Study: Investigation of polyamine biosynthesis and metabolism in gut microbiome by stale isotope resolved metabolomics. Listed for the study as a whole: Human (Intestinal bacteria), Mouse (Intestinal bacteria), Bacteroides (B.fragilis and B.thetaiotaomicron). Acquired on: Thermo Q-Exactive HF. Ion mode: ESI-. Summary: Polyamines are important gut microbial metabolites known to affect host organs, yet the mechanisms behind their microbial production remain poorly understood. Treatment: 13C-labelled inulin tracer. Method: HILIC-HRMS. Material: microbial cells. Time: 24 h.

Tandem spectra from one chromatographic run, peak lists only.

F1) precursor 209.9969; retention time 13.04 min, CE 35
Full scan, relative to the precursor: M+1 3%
[68.9935,100]
[121.0273,69]
[166.9911,61]
[112.9347,32]
[166.0516,30]
[142.9895,29]
[138.9851,29]
[104.9934,28]
[170.9847,28]
[167.9948,19]
[136.9594,18]
[195.8903,15]
[118.9399,14]
[177.0339,14]

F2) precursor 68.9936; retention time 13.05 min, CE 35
[68.9936,100]
[67.9011,1]

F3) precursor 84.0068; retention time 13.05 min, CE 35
[54.5696,100]
[51.6615,92]

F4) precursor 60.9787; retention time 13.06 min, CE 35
[60.9911,100]

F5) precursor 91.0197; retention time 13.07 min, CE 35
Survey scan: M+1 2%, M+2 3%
[74.9885,100]
[91.0198,25]
[75.9599,6]
[59.9652,5]
[75.9880,4]

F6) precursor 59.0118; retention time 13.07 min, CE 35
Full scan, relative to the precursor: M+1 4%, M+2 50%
[59.0118,100]
[57.9736,1]

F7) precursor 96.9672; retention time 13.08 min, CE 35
[78.9568,100]
[96.9671,19]
[79.9551,2]

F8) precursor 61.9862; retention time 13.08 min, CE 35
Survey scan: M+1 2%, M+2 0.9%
[61.9863,100]
[57.0735,1]

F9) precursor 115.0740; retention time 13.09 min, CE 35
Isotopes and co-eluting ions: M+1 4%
[115.0740,100]
[83.0115,23]
[71.0117,15]
[59.0117,1]
[71.0478,1]
[84.0156,1]
[51.0055,1]

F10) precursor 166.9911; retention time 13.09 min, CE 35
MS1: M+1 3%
[68.9936,100]
[166.9912,6]
[69.9969,1]

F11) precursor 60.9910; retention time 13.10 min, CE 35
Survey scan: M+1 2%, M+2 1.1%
[60.9911,100]

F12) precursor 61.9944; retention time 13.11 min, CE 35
[60.9911,100]
[61.9863,49]

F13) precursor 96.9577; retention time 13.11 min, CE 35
[78.9568,100]
[96.9578,68]
[79.9552,2]

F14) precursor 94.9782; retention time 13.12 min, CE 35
[94.9783,100]
[76.9678,56]
[77.9673,2]

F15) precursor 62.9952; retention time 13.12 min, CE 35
[61.9863,100]
[62.9953,9]

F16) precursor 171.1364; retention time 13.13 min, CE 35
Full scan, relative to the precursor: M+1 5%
[171.1365,100]
[127.0740,9]
[99.9233,4]
[96.9577,1]
[78.9569,1]
[115.9186,1]

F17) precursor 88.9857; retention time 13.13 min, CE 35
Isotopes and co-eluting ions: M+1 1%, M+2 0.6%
[60.9910,100]
[88.9857,55]
[76.9990,2]

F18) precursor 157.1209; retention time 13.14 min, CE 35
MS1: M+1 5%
[157.1209,100]
[69.0324,5]
[90.9689,4]
[97.0633,2]
[113.0583,1]
[113.0221,1]
[59.0116,1]
[71.0114,1]

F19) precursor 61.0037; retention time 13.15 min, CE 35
[60.9911,100]

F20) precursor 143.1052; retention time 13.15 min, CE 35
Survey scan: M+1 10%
[143.1053,100]
[99.9234,3]
[78.9979,2]
[99.0427,1]
[83.0115,1]
[68.9960,1]
[90.9965,1]
[55.0168,1]
[80.9144,1]

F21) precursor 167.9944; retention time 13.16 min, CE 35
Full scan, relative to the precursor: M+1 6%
[68.9936,100]
[69.9969,3]

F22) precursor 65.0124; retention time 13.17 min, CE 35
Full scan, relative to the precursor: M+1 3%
[65.0124,100]
[64.0046,1]
[63.9905,1]

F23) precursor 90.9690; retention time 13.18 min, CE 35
[74.9885,100]
[59.9652,5]
[75.9600,5]
[75.9882,3]
[90.9691,3]

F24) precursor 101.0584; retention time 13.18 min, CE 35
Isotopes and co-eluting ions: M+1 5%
[101.0584,100]
[56.9938,7]
[60.9909,3]

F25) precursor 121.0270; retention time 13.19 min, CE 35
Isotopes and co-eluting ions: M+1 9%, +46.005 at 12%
[93.0322,100]
[121.0271,42]
[94.0355,7]

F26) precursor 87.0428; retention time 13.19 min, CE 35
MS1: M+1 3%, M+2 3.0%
[87.0428,100]
[62.0289,1]
[50.9219,1]

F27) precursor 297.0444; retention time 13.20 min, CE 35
[297.0444,100]
[149.0070,94]
[264.9820,59]
[281.0134,27]
[265.9824,12]
[282.9925,10]
[150.0064,8]
[223.0262,5]
[282.0138,5]
[92.9988,4]
[74.9884,3]
[89.0402,1]

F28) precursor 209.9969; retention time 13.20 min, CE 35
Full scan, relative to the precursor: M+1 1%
[68.9935,100]
[166.0517,79]
[166.9916,45]
[121.0272,45]
[170.9854,24]
[104.9933,24]
[138.9856,23]
[118.9399,21]
[142.9908,14]
[112.9346,13]
[167.9949,13]
[97.9823,11]

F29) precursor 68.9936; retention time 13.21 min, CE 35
[68.9936,100]
[68.0120,1]

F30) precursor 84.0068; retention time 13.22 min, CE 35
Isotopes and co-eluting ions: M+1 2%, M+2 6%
[83.0116,100]
[82.9589,48]

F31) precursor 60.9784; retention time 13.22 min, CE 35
[60.9911,100]

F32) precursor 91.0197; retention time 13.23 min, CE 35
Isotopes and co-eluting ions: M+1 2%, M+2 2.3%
[74.9886,100]
[91.0198,25]
[59.9652,5]
[75.9600,4]
[75.9881,4]

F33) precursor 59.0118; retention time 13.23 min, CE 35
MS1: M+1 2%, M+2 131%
[59.0118,100]
[57.9736,1]

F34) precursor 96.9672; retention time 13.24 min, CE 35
[78.9568,100]
[96.9674,20]
[79.9550,2]

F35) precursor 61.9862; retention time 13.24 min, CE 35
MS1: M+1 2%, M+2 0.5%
[60.9911,100]
[61.9863,48]

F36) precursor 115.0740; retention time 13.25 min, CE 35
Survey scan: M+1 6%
[115.0741,100]
[83.0116,25]
[71.0117,14]
[99.9234,1]
[59.0118,1]

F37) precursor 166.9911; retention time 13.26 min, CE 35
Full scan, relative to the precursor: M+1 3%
[68.9936,100]
[166.9912,6]
[69.9969,1]

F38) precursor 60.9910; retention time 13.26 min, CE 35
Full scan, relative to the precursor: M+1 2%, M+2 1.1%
[60.9911,100]

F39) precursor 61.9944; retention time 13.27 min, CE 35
[60.9911,100]
[61.9863,50]

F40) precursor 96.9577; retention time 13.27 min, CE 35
[78.9568,100]
[96.9578,54]
[79.9549,2]

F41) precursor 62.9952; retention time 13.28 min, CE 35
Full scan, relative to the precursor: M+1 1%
[61.9863,100]
[62.9952,8]

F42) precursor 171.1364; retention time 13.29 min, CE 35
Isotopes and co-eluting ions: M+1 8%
[171.1365,100]
[127.0740,9]
[99.9234,4]
[96.9575,2]

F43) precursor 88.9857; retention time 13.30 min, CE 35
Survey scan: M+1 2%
[60.9911,100]
[88.9858,72]
[53.0473,2]

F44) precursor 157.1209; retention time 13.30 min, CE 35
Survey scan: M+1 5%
[157.1209,100]
[90.9692,3]
[97.0634,2]
[113.0584,1]

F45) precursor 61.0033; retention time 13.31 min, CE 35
[60.9911,100]

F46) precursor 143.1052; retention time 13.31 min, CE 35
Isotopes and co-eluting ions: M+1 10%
[143.1053,100]
[99.9234,4]
[99.0428,1]
[78.9978,1]
[75.9604,1]

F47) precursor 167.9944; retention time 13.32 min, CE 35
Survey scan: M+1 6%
[68.9936,100]
[69.9969,3]

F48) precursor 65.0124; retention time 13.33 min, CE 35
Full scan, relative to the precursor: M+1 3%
[65.0124,100]
[64.0046,1]
[63.9905,1]

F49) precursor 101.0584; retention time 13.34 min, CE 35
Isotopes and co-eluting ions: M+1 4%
[101.0585,100]
[56.9937,9]
[60.9910,3]
[61.9861,1]
[73.0275,1]

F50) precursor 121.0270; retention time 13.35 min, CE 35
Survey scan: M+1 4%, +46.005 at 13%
[93.0323,100]
[121.0271,34]
[94.0355,6]

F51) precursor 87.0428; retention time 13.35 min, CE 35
[87.0428,100]
[57.0325,1]

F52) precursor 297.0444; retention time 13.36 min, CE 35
[297.0444,100]
[149.0070,96]
[264.9821,54]
[281.0134,29]
[265.9822,9]
[282.9918,9]
[150.0068,6]
[282.0135,6]
[223.0256,5]
[92.9987,3]
[74.9884,2]
[89.0402,1]

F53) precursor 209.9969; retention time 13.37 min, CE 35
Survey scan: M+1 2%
[68.9935,100]
[138.9851,86]
[166.0519,85]
[166.9914,74]
[142.9901,35]
[170.9848,34]
[104.9934,30]
[88.9859,29]
[121.0272,29]
[112.9346,28]
[122.0224,27]
[96.9577,22]
[136.9596,19]
[95.1092,16]

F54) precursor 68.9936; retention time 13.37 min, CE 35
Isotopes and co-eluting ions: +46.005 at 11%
[68.9936,100]
[68.0120,1]

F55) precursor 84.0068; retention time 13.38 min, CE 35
[70.1229,100]
[75.1311,85]
[57.0736,83]

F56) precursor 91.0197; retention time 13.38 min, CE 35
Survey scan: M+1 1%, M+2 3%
[74.9885,100]
[91.0197,29]
[59.9652,6]
[75.9600,5]
[75.9881,4]

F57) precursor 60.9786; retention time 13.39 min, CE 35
[60.9911,100]

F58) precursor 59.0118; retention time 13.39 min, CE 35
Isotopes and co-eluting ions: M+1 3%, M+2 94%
[59.0118,100]
[57.9736,1]

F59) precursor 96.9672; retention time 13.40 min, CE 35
[78.9568,100]
[96.9673,20]
[79.9551,1]

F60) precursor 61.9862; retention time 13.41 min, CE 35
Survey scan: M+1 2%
[60.9911,100]
[61.9863,50]

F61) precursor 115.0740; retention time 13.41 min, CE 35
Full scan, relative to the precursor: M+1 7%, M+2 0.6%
[115.0740,100]
[83.0116,25]
[71.0117,15]
[71.0478,1]
[59.0118,1]
[99.9234,1]
[84.0153,1]
[101.0758,1]

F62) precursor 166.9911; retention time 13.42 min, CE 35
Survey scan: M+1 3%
[68.9936,100]
[166.9910,5]
[69.9970,1]

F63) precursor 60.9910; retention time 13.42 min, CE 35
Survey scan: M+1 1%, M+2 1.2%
[60.9911,100]

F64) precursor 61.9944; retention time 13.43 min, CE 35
[60.9911,100]
[61.9863,52]

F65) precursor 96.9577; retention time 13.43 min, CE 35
[78.9568,100]
[96.9578,45]
[79.9550,2]

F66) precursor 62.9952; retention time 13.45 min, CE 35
[61.9863,100]
[62.9953,8]

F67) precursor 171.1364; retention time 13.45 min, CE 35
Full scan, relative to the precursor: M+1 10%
[171.1365,100]
[127.0740,8]
[99.9232,2]
[96.9576,1]

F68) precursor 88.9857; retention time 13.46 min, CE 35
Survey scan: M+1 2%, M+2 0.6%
[60.9910,100]
[88.9857,67]
[73.0091,3]
[83.0848,3]
[77.9729,3]
[76.0161,2]

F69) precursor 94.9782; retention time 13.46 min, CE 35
[94.9783,100]
[76.9678,60]
[77.9673,2]

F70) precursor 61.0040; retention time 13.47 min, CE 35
[60.9910,100]

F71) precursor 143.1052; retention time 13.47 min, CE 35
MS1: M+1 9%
[143.1053,100]
[99.9233,5]
[99.0427,2]
[78.9978,1]
[68.9959,1]
[80.9931,1]
[83.0117,1]
[59.0116,1]
[80.9142,1]
[79.9553,1]

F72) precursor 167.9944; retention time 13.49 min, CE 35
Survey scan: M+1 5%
[68.9936,100]
[69.9969,3]

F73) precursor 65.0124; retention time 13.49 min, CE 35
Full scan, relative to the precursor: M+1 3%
[65.0124,100]
[63.9906,1]
[64.0046,1]

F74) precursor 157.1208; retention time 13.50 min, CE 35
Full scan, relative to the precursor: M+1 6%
[157.1209,100]
[90.9690,7]
[113.0584,2]
[97.0634,1]

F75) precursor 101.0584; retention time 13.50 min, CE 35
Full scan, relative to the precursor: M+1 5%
[101.0584,100]
[56.9938,7]
[60.9909,3]
[61.9862,1]

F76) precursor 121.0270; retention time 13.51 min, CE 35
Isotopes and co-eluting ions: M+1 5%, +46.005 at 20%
[93.0323,100]
[121.0271,41]
[94.0358,6]

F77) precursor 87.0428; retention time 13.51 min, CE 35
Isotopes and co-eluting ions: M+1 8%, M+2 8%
[87.0429,100]
[85.9971,2]
[86.1802,2]

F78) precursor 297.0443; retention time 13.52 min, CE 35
[297.0445,100]
[149.0070,94]
[264.9821,51]
[281.0132,26]
[282.9924,10]
[265.9825,9]
[150.0067,6]
[223.0256,6]
[282.0138,5]
[74.9884,4]
[92.9990,4]
[89.0404,1]

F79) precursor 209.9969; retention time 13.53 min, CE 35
[68.9935,100]
[121.0271,79]
[166.9918,76]
[170.9849,72]
[104.9936,65]
[138.9850,39]
[122.0222,35]
[166.0517,32]
[112.9352,31]
[88.9856,28]
[78.9567,17]
[79.9546,15]

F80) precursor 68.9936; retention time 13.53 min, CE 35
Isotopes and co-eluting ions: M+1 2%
[68.9936,100]

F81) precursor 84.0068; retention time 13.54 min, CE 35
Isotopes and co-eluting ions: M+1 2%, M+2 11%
[56.6539,100]
[64.5101,92]
[76.9106,88]

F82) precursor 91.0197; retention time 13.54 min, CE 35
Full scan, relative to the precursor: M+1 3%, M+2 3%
[74.9885,100]
[91.0197,27]
[75.9599,6]
[59.9651,5]
[75.9881,4]

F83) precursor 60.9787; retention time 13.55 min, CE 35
[60.9910,100]

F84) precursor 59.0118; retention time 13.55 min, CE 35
[59.0118,100]
[57.9736,1]

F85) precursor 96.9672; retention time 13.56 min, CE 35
[78.9568,100]
[96.9673,20]
[79.9552,1]

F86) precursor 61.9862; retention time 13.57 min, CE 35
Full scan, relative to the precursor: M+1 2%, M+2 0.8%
[60.9910,100]
[61.9863,58]

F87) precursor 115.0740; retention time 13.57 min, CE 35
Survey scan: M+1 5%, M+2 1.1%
[115.0740,100]
[83.0116,27]
[71.0117,17]
[59.0117,3]
[71.0480,1]
[71.0684,1]
[55.9883,1]

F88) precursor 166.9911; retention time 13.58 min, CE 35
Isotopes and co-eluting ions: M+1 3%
[68.9936,100]
[166.9912,6]

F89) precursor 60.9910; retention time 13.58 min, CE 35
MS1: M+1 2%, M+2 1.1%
[60.9910,100]

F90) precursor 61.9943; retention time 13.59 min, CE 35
[60.9911,100]
[61.9863,49]

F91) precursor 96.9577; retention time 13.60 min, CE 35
[78.9568,100]
[96.9578,36]
[79.9550,1]
